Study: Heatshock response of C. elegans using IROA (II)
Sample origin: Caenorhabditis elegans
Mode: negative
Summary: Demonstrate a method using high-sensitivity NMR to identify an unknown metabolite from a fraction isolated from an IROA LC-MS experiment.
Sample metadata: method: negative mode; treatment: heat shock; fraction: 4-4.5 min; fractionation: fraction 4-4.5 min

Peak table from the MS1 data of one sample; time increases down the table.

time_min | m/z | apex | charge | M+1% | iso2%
6.85 | 144.0742 | 3.1e4 | - | - | -
6.85 | 149.0910 | 2.8e4 | - | - | -
6.85 | 223.0967 | 2.6e4 | - | - | -
6.85 | 108.9886 | 2.2e4 | - | - | -
6.87 | 227.0919 | 1.4e5 | - | - | -
6.87 | 112.9819 | 1.3e5 | - | - | -
6.87 | 174.9484 | 1.2e5 | - | - | -
6.87 | 208.0722 | 8.3e4 | - | - | -
6.87 | 213.0740 | 6.7e4 | - | - | -
6.87 | 504.5861 | 4.6e4 | - | - | -
6.87 | 111.0087 | 3.5e4 | - | - | -
6.87 | 379.9206 | 2.7e4 | - | - | -
6.87 | 139.0760 | 2.2e4 | - | - | -
6.88 | 195.0656 | 4.4e4 | - | - | -
6.88 | 275.1491 | 3.3e4 | - | - | -
6.88 | 268.9532 | 2.9e4 | - | - | -
6.88 | 259.9179 | 2.5e4 | - | - | -
6.88 | 200.0926 | 2.3e4 | - | - | -
6.88 | 153.0301 | 2.3e4 | - | - | -
6.88 | 142.9812 | 2.1e4 | - | - | -
6.88 | 186.1129 | 2.1e4 | - | - | -
6.90 | 174.9427 | 2.7e4 | - | - | -
6.90 | 160.1056 | 2.4e4 | - | - | -
6.90 | 271.1541 | 2.3e4 | - | - | -
6.92 | 112.9968 | 8.7e4 | - | - | -
6.92 | 174.9769 | 5.9e4 | - | - | -
6.92 | 140.9857 | 2.9e4 | - | - | -
6.94 | 113.0025 | 3.0e5 | - | - | -
6.94 | 218.9856 | 8.0e4 | - | - | -
6.94 | 262.9750 | 7.9e4 | - | - | -
6.94 | 174.9300 | 5.0e4 | - | - | -
6.94 | 375.1648 | 3.4e4 | - | - | -
6.94 | 368.8888 | 2.5e4 | - | - | -
6.94 | 242.9555 | 2.2e4 | - | - | -
6.96 | 624.8671 | 3.0e4 | - | - | -
6.96 | 119.9465 | 2.6e4 | - | - | -
6.98 | 91.0126 | 5.3e4 | - | - | -
6.98 | 267.1066 | 4.3e4 | - | - | -
6.98 | 88.0123 | 2.2e4 | - | - | -
7.00 | 112.9818 | 1.6e5 | - | - | -
7.00 | 174.9481 | 1.3e5 | - | - | -
7.00 | 243.1228 | 7.4e4 | - | - | -
7.00 | 240.0951 | 2.8e4 | - | - | -
7.02 | 168.0297 | 5.5e4 | - | - | -
7.02 | 514.8912 | 3.9e4 | - | - | -
7.02 | 139.0033 | 3.4e4 | - | - | -
7.02 | 149.9363 | 2.2e4 | - | - | -
7.05 | 205.0111 | 1.0e5 | - | - | -
7.05 | 90.9962 | 5.0e4 | - | - | -
7.05 | 157.8715 | 3.8e4 | - | - | -
7.05 | 245.1021 | 3.0e4 | - | - | -
7.05 | 289.1284 | 2.7e4 | - | - | -
7.05 | 127.0025 | 2.4e4 | - | - | -
7.06 | 236.0955 | 1.6e5 | - | - | -
7.06 | 198.9219 | 1.4e5 | - | - | -
7.06 | 156.9292 | 8.9e4 | - | - | -
7.06 | 112.9756 | 6.4e4 | - | - | -
7.06 | 174.9269 | 4.2e4 | - | - | -
7.06 | 237.1124 | 3.8e4 | - | - | -
7.06 | 244.9844 | 3.2e4 | - | - | -
7.06 | 188.9510 | 2.6e4 | - | - | -
7.06 | 152.0348 | 2.6e4 | - | - | -
7.08 | 113.0025 | 3.4e5 | - | - | -
7.08 | 112.9989 | 1.6e5 | - | - | -
7.08 | 112.9735 | 1.3e5 | - | - | -
7.08 | 213.0146 | 3.0e4 | - | - | -
7.08 | 508.8743 | 2.4e4 | - | - | -
7.08 | 293.1751 | 2.4e4 | - | - | -
7.08 | 164.9469 | 2.2e4 | - | - | -
7.08 | 164.0429 | 2.1e4 | - | - | -
7.10 | 147.9641 | 2.8e4 | - | - | -
7.12 | 287.0434 | 3.5e4 | - | - | -
7.14 | 294.9810 | 5.4e4 | - | - | -
7.14 | 91.0155 | 3.2e4 | - | - | -
7.14 | 232.9311 | 2.8e4 | - | - | -
7.14 | 198.9356 | 2.6e4 | - | - | -
7.16 | 230.9853 | 4.1e4 | - | - | -
7.20 | 150.0862 | 2.6e4 | - | - | -
7.20 | 186.1129 | 2.3e4 | - | - | -
7.20 | 275.9177 | 2.1e4 | - | - | -
7.22 | 180.0296 | 4.1e4 | - | - | -
7.22 | 146.0243 | 2.8e4 | - | - | -
7.22 | 209.0941 | 2.7e4 | - | - | -
7.22 | 275.1491 | 2.3e4 | - | - | -
7.22 | 167.0813 | 2.2e4 | - | - | -
7.22 | 220.9651 | 2.2e4 | - | - | -
7.24 | 91.0128 | 5.2e4 | - | - | -
7.24 | 193.9260 | 3.1e4 | - | - | -
7.24 | 174.9355 | 2.5e4 | - | - | -
7.24 | 110.0360 | 2.5e4 | - | - | -
7.24 | 258.9319 | 2.3e4 | - | - | -
7.24 | 174.9727 | 2.2e4 | - | - | -
7.26 | 189.1127 | 4.4e4 | - | - | -
7.26 | 227.9660 | 3.1e4 | - | - | -
7.26 | 317.9502 | 2.7e4 | - | - | -
7.26 | 234.9109 | 2.6e4 | - | - | -
7.26 | 154.0141 | 2.5e4 | - | - | -
7.26 | 314.9228 | 2.3e4 | - | - | -
7.28 | 113.0025 | 3.3e5 | - | - | -
7.28 | 159.1021 | 2.3e5 | - | - | -
